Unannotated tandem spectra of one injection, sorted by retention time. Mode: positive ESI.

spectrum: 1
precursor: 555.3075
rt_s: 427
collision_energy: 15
MZ | norm. int. (%)
--- | ---
82.0728 | 43.9
84.0815 | 38.3
85.0273 | 42.1
98.9764 | 34.6
163.0052 | 40.2
184.0697 | 38.3
192.9570 | 37.4
195.1193 | 35.5
202.1257 | 100.0
203.1268 | 46.7
219.1722 | 44.8
221.1178 | 58.9
224.9890 | 58.9
225.9226 | 62.6
230.0116 | 31.8
264.2701 | 62.6
295.8949 | 32.7
320.0919 | 43.9
340.3243 | 62.6
356.0705 | 58.0
356.1443 | 43.9
377.0913 | 47.7
381.2040 | 32.7
389.0889 | 32.7
529.6948 | 36.5
535.1221 | 40.2
539.2377 | 52.3
555.3080 | 53.5
$$$$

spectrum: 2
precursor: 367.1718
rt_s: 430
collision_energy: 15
MZ | norm. int. (%)
--- | ---
81.0705 | 96.5
85.0287 | 93.0
91.0551 | 61.4
94.0730 | 86.0
108.0789 | 56.2
109.1031 | 59.7
117.0677 | 57.9
129.8883 | 61.4
144.1013 | 79.0
148.0008 | 90.8
152.0202 | 63.1
183.0108 | 100.0
183.0309 | 89.5
192.1698 | 59.7
202.9988 | 84.2
205.1585 | 79.0
214.8321 | 66.7
219.1419 | 98.2
223.0068 | 64.9
227.8699 | 63.1
229.8695 | 64.9
237.1072 | 64.9
247.0880 | 59.7
274.0492 | 57.9
280.2637 | 56.2
298.0446 | 61.4
326.9986 | 93.0
350.0982 | 79.0
$$$$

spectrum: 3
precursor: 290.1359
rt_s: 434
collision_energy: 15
MZ | norm. int. (%)
--- | ---
95.0504 | 37.8
105.0723 | 62.5
115.0545 | 36.9
121.0664 | 42.0
121.1001 | 37.9
130.0656 | 43.1
131.0724 | 39.0
134.0942 | 33.4
134.8905 | 34.9
143.9702 | 33.8
150.0531 | 86.1
159.1150 | 50.2
160.0021 | 35.9
169.0158 | 51.9
174.0151 | 39.0
196.0340 | 67.7
199.1282 | 40.0
201.0742 | 50.2
202.9059 | 81.0
204.0320 | 33.8
207.0493 | 39.0
209.0976 | 41.1
211.1121 | 36.9
220.9198 | 35.9
231.8647 | 100.0
246.0731 | 39.0
272.1622 | 51.3
290.1323 | 97.4
$$$$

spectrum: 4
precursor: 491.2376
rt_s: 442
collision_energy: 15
MZ | norm. int. (%)
--- | ---
83.0518 | 35.1
106.9795 | 44.7
124.0500 | 37.2
135.1139 | 46.8
155.9868 | 39.4
174.8623 | 75.5
196.1152 | 71.3
218.1186 | 39.4
230.1119 | 87.3
233.1190 | 44.7
237.0228 | 58.5
238.1233 | 35.1
260.3073 | 100.0
265.1214 | 33.0
269.1875 | 38.3
283.9860 | 41.5
284.1076 | 39.4
314.2176 | 36.2
316.1495 | 33.0
318.9902 | 34.0
331.0901 | 40.4
367.1447 | 36.2
371.0328 | 62.7
376.2912 | 48.9
389.9425 | 37.2
403.1759 | 47.9
415.1135 | 40.4
491.2321 | 41.5
$$$$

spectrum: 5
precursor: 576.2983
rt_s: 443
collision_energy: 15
MZ | norm. int. (%)
--- | ---
69.0339 | 50.1
108.0805 | 43.6
133.0659 | 46.3
145.0499 | 43.6
155.0132 | 59.9
203.0720 | 59.9
233.1524 | 47.7
234.0477 | 57.2
243.0905 | 49.0
299.2202 | 43.6
302.1849 | 64.0
309.1807 | 66.8
383.0767 | 42.2
403.1773 | 47.7
405.2139 | 40.9
412.7963 | 43.6
415.1089 | 55.9
417.0991 | 69.5
438.2431 | 50.4
449.1144 | 74.9
449.2592 | 69.5
465.2669 | 40.9
467.1352 | 42.2
495.0673 | 50.4
502.2297 | 51.8
516.8772 | 55.9
538.2476 | 100.0
538.2556 | 41.2
$$$$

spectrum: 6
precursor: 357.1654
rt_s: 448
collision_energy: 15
MZ | norm. int. (%)
--- | ---
83.0477 | 34.1
93.0740 | 56.6
95.0849 | 66.1
105.0703 | 73.5
107.0845 | 40.3
117.0670 | 34.1
119.0174 | 30.2
119.0869 | 100.0
132.0927 | 28.7
135.1156 | 27.9
141.0193 | 31.8
147.1164 | 36.4
160.1226 | 26.4
171.0828 | 27.1
173.1370 | 78.3
177.1612 | 31.0
177.1677 | 32.6
178.0543 | 56.6
183.1179 | 28.7
193.1206 | 28.7
198.1274 | 65.9
202.1660 | 27.9
214.0446 | 28.7
237.0450 | 35.7
241.8648 | 30.2
272.1743 | 35.7
283.2090 | 27.9
306.0506 | 27.9
$$$$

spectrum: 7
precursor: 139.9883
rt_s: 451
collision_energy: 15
MZ | norm. int. (%)
--- | ---
89.0396 | 41.5
100.9562 | 81.8
115.0563 | 88.8
116.0585 | 27.3
128.0629 | 100.0
$$$$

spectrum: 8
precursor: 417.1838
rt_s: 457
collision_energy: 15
MZ | norm. int. (%)
--- | ---
104.1079 | 82.5
105.9596 | 71.4
139.0756 | 71.4
144.0830 | 54.0
174.0862 | 41.3
181.1347 | 39.7
183.1127 | 58.7
190.1599 | 52.4
194.0939 | 49.2
201.1106 | 100.0
203.0140 | 41.3
229.1195 | 55.6
230.0586 | 49.2
231.1241 | 41.3
236.0622 | 71.4
243.1346 | 93.7
249.1002 | 85.7
271.1296 | 47.6
274.1899 | 41.3
275.0628 | 52.4
280.1315 | 52.4
297.1082 | 39.7
327.0876 | 74.6
348.2513 | 52.4
376.1057 | 73.0
398.2664 | 63.5
399.2677 | 52.4
408.7382 | 47.6
$$$$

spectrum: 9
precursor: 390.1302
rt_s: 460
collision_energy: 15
MZ | norm. int. (%)
--- | ---
125.0709 | 2.7
209.1271 | 4.7
275.1723 | 3.0
292.2004 | 7.7
293.1858 | 7.8
302.1873 | 8.8
376.2575 | 99.5
377.2561 | 3.3
377.2632 | 9.6
390.1297 | 100.0
$$$$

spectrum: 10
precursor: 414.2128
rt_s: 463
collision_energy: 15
MZ | norm. int. (%)
--- | ---
111.0828 | 11.4
112.1312 | 100.0
120.1043 | 13.1
121.0638 | 13.5
137.9760 | 21.0
141.0036 | 10.3
141.0697 | 17.2
159.1162 | 14.5
204.1846 | 24.8
213.1633 | 12.8
220.0369 | 16.2
266.0659 | 13.1
273.0729 | 14.8
286.7916 | 14.8
288.0629 | 14.5
294.2823 | 12.1
315.1620 | 45.9
322.7127 | 10.3
336.1913 | 12.4
345.1227 | 16.6
345.2547 | 17.6
359.1560 | 14.1
369.1920 | 10.0
373.1497 | 11.7
383.0974 | 10.7
385.1535 | 12.8
398.2855 | 10.3
414.2116 | 42.4
$$$$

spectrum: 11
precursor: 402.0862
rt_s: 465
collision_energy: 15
MZ | norm. int. (%)
--- | ---
55.0550 | 53.0
82.0747 | 39.6
93.0706 | 67.5
109.1024 | 42.2
120.1038 | 50.6
123.9813 | 72.3
143.0853 | 59.0
147.1254 | 100.0
148.9902 | 43.4
157.1029 | 48.9
161.0066 | 38.5
166.0793 | 44.6
175.1494 | 54.2
187.1487 | 39.8
190.1717 | 41.0
191.1789 | 66.3
212.1161 | 45.8
250.9875 | 50.6
259.1622 | 48.2
283.1721 | 44.6
303.0679 | 47.0
307.0482 | 66.3
312.1622 | 60.3
314.3418 | 60.3
318.0303 | 44.6
365.9224 | 43.4
367.2876 | 42.2
386.0719 | 42.2
$$$$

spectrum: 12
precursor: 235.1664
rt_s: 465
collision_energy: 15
MZ | norm. int. (%)
--- | ---
102.0022 | 22.9
105.0684 | 51.0
105.0732 | 15.0
135.0798 | 100.0
136.0853 | 18.0
137.0546 | 16.0
145.0867 | 25.0
146.0984 | 35.0
148.1139 | 42.0
149.1091 | 50.0
151.9568 | 26.0
152.0631 | 35.0
154.9035 | 51.0
169.0882 | 34.0
174.1372 | 18.0
175.1120 | 26.0
178.1582 | 22.0
182.0882 | 23.0
183.1157 | 18.0
189.0706 | 17.0
192.0593 | 19.0
196.1174 | 25.0
218.0473 | 48.0
$$$$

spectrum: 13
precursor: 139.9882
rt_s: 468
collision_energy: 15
MZ | norm. int. (%)
--- | ---
83.8824 | 32.5
98.9854 | 67.5
100.9577 | 100.0
115.0555 | 33.8
128.0614 | 38.7
139.9883 | 23.4
$$$$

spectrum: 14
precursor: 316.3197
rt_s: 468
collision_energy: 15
MZ | norm. int. (%)
--- | ---
107.0516 | 49.1
116.0028 | 39.0
121.0303 | 50.8
142.0791 | 74.6
149.0757 | 61.0
152.1108 | 61.0
156.0938 | 44.1
156.8901 | 44.0
159.1153 | 40.7
177.1582 | 37.3
180.0788 | 45.8
184.1724 | 79.6
195.1104 | 42.4
197.1323 | 47.5
198.0953 | 71.2
199.1474 | 100.0
204.1375 | 39.0
234.2346 | 50.7
235.0917 | 52.5
241.1249 | 50.8
263.0862 | 57.6
278.0431 | 35.6
279.1248 | 39.0
288.1627 | 64.4
291.1707 | 35.6
292.2789 | 49.1
296.3451 | 69.5
301.9243 | 66.1
$$$$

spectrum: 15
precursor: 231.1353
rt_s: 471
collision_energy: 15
MZ | norm. int. (%)
--- | ---
91.0574 | 15.8
106.9455 | 100.0
112.0768 | 18.4
117.0594 | 18.4
128.0638 | 22.2
130.8987 | 18.4
131.0867 | 39.9
132.0472 | 17.1
134.0609 | 13.3
134.8897 | 18.2
144.0882 | 12.7
149.0705 | 23.4
149.0846 | 24.7
150.9872 | 16.5
158.1024 | 31.6
159.0994 | 19.6
160.0780 | 19.0
173.0386 | 27.2
188.1030 | 18.4
190.0746 | 13.3
191.0816 | 12.7
197.0988 | 25.3
199.0317 | 14.6
204.1816 | 24.7
209.0381 | 28.5
215.0889 | 34.2
216.1634 | 13.3
218.0826 | 19.6
$$$$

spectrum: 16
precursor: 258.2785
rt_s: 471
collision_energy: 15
MZ | norm. int. (%)
--- | ---
80.9317 | 39.3
92.0487 | 44.3
102.1122 | 41.1
103.0550 | 87.5
107.0716 | 35.7
111.0825 | 82.1
119.0742 | 83.9
127.0518 | 50.0
134.0999 | 39.3
148.9882 | 37.5
155.1007 | 35.7
161.1453 | 55.4
162.0761 | 42.7
169.8683 | 91.1
184.0796 | 100.0
184.9004 | 41.1
199.0763 | 37.5
200.0769 | 69.6
201.1268 | 64.3
202.9034 | 37.5
202.9100 | 69.6
209.1203 | 78.6
217.7698 | 58.9
220.1014 | 69.6
220.9225 | 46.4
230.1440 | 58.9
239.0754 | 91.1
254.1188 | 41.1
$$$$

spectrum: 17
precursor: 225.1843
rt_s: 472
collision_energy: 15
MZ | norm. int. (%)
--- | ---
89.0368 | 17.9
97.9372 | 39.4
105.0340 | 21.5
113.9942 | 17.9
123.0801 | 33.5
128.0641 | 89.6
134.0962 | 32.3
140.9855 | 29.9
143.0667 | 29.9
147.1195 | 21.5
151.1603 | 16.7
153.0728 | 38.2
158.0641 | 22.7
160.0186 | 29.9
167.0920 | 28.7
169.0844 | 32.3
169.0999 | 26.3
178.1808 | 17.9
182.8790 | 25.1
183.1042 | 32.3
184.0301 | 23.9
195.0268 | 38.2
196.0598 | 40.6
198.0879 | 25.1
223.0619 | 40.6
225.1821 | 100.0
$$$$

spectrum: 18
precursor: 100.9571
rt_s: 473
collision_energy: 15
MZ | norm. int. (%)
--- | ---
65.8963 | 100.0
$$$$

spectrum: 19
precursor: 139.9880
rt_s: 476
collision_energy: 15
MZ | norm. int. (%)
--- | ---
98.1006 | 21.6
99.9714 | 100.0
100.9583 | 44.6
102.9593 | 23.0
103.0542 | 23.0
115.0428 | 48.7
128.0130 | 44.6
$$$$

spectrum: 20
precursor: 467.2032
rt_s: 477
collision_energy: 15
MZ | norm. int. (%)
--- | ---
62.9838 | 11.0
188.1089 | 4.0
191.0430 | 4.1
198.9640 | 31.0
200.9620 | 6.5
223.8492 | 4.2
224.9447 | 4.2
241.9266 | 9.3
242.9556 | 6.5
250.1048 | 6.9
273.2136 | 7.2
288.0625 | 4.0
289.1021 | 5.3
291.1270 | 4.2
307.0172 | 4.1
311.0914 | 27.4
316.2308 | 6.8
355.0784 | 31.7
356.0789 | 5.5
383.2471 | 8.0
390.0024 | 5.0
392.0856 | 4.0
405.8261 | 4.8
407.1935 | 11.2
416.8388 | 4.1
420.2236 | 6.0
431.4704 | 4.9
467.2039 | 100.0
$$$$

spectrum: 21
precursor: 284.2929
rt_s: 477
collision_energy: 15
MZ | norm. int. (%)
--- | ---
98.9615 | 24.0
98.9907 | 27.6
104.0512 | 29.9
107.9581 | 29.9
108.0172 | 46.0
117.9625 | 29.9
122.0700 | 36.8
122.1049 | 32.0
123.0049 | 63.2
129.0674 | 36.8
132.9958 | 100.0
144.0871 | 24.1
157.1037 | 26.4
158.0695 | 46.0
169.0999 | 19.5
173.8633 | 29.9
174.8589 | 24.1
175.0421 | 37.9
198.0227 | 21.8
203.1273 | 23.0
203.9099 | 42.5
212.1208 | 44.8
212.9875 | 41.4
215.8871 | 55.5
223.0834 | 43.7
236.0678 | 34.5
238.0703 | 26.4
265.0248 | 24.1
$$$$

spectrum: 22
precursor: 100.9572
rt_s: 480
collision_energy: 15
MZ | norm. int. (%)
--- | ---
54.0724 | 100.0
75.2314 | 12.1
$$$$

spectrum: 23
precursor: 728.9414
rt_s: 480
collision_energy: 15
MZ | norm. int. (%)
--- | ---
144.0632 | 21.8
144.0696 | 9.8
149.1311 | 11.2
172.1901 | 10.2
179.0364 | 10.8
204.0876 | 26.4
215.0594 | 12.7
252.2637 | 13.8
254.0639 | 21.8
264.2674 | 100.0
265.2657 | 20.9
265.2727 | 37.8
282.2817 | 25.3
290.0839 | 20.8
290.9361 | 12.7
309.0751 | 9.7
347.0985 | 18.5
375.1779 | 18.8
389.1341 | 10.9
455.9081 | 11.9
542.7673 | 18.8
574.5865 | 11.4
586.5886 | 10.2
604.5958 | 31.0
604.6088 | 41.3
605.5906 | 10.2
650.4487 | 11.2
707.4747 | 10.7
$$$$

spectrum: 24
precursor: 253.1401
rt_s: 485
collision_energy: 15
MZ | norm. int. (%)
--- | ---
114.1332 | 87.4
115.9606 | 46.8
117.0598 | 29.1
117.0747 | 20.3
125.0027 | 19.0
128.0614 | 26.6
132.0818 | 34.2
135.0928 | 58.1
142.0720 | 24.0
145.0657 | 59.3
145.1027 | 78.5
149.0644 | 20.3
149.9967 | 21.5
168.0912 | 54.4
171.8764 | 67.1
174.0877 | 24.0
174.8606 | 40.5
174.9474 | 100.0
175.1105 | 33.9
182.0569 | 51.9
183.0784 | 49.4
195.0757 | 27.9
195.1034 | 24.0
206.0565 | 70.9
226.1829 | 31.6
226.8645 | 38.0
234.1887 | 45.6
237.1067 | 21.4
$$$$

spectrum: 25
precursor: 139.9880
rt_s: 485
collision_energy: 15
MZ | norm. int. (%)
--- | ---
60.2979 | 100.0
$$$$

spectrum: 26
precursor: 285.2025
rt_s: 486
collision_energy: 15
MZ | norm. int. (%)
--- | ---
96.9368 | 20.3
103.9316 | 43.3
115.9651 | 16.8
128.0513 | 17.7
149.0040 | 27.4
160.0269 | 13.3
160.0900 | 23.0
174.8633 | 54.9
176.8575 | 100.0
177.0171 | 23.0
177.8543 | 15.0
182.1116 | 15.0
183.9971 | 31.9
192.8713 | 16.8
199.0785 | 19.5
200.1142 | 24.8
202.8564 | 23.0
207.0082 | 26.5
213.1284 | 28.3
215.8876 | 41.6
227.2226 | 31.9
229.8694 | 16.8
233.0986 | 13.3
247.0905 | 29.2
268.2967 | 38.9
$$$$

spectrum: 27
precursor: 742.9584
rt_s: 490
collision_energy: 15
MZ | norm. int. (%)
--- | ---
81.0716 | 5.5
100.0389 | 5.5
126.0549 | 36.7
138.0531 | 9.1
152.0713 | 7.0
168.0659 | 5.7
179.0308 | 5.2
186.0772 | 16.7
217.8134 | 9.2
264.2689 | 100.0
265.2672 | 23.5
265.2737 | 26.4
266.2777 | 7.9
282.2811 | 9.3
290.0854 | 7.0
307.3355 | 8.4
335.2276 | 5.5
348.0289 | 6.3
398.2527 | 10.9
455.1476 | 5.6
479.1491 | 9.5
485.1353 | 6.1
583.8375 | 5.0
603.5398 | 17.3
613.6222 | 5.6
614.6070 | 5.9
630.6089 | 6.7
633.6394 | 8.7
$$$$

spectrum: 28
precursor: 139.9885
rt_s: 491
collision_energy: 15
MZ | norm. int. (%)
--- | ---
87.0239 | 90.3
98.9614 | 100.0
98.9831 | 70.9
129.9131 | 80.7
$$$$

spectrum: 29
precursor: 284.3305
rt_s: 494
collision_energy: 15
MZ | norm. int. (%)
--- | ---
74.9386 | 27.5
98.9614 | 32.5
100.1362 | 27.5
115.9636 | 42.5
141.9619 | 53.8
157.8598 | 26.2
163.0048 | 72.5
167.8734 | 25.0
168.0802 | 23.8
173.1293 | 38.7
174.8576 | 17.5
174.8677 | 17.5
176.8609 | 45.0
180.1006 | 53.8
184.8851 | 26.2
191.8808 | 41.3
192.8724 | 51.3
194.8675 | 25.0
205.0319 | 35.0
210.1132 | 32.5
220.8642 | 46.2
224.0862 | 43.8
284.3320 | 100.0
$$$$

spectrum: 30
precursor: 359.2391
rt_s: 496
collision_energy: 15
MZ | norm. int. (%)
--- | ---
92.0577 | 4.9
97.9703 | 20.0
107.0856 | 3.4
109.1034 | 3.8
120.0791 | 3.2
129.9804 | 4.0
133.9155 | 3.4
163.0123 | 4.7
165.0707 | 3.6
189.0228 | 3.6
191.9280 | 3.2
213.8465 | 4.3
223.0994 | 3.6
238.7583 | 3.8
240.2603 | 4.1
241.2752 | 6.3
249.9051 | 4.5
260.1449 | 3.2
261.9828 | 7.0
269.0573 | 3.2
276.0273 | 5.8
286.1399 | 4.0
298.1047 | 3.2
302.0428 | 7.1
303.1089 | 4.0
344.1691 | 4.7
359.2355 | 92.4
359.2420 | 100.0
$$$$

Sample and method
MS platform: Waters SYNAPT G2-S
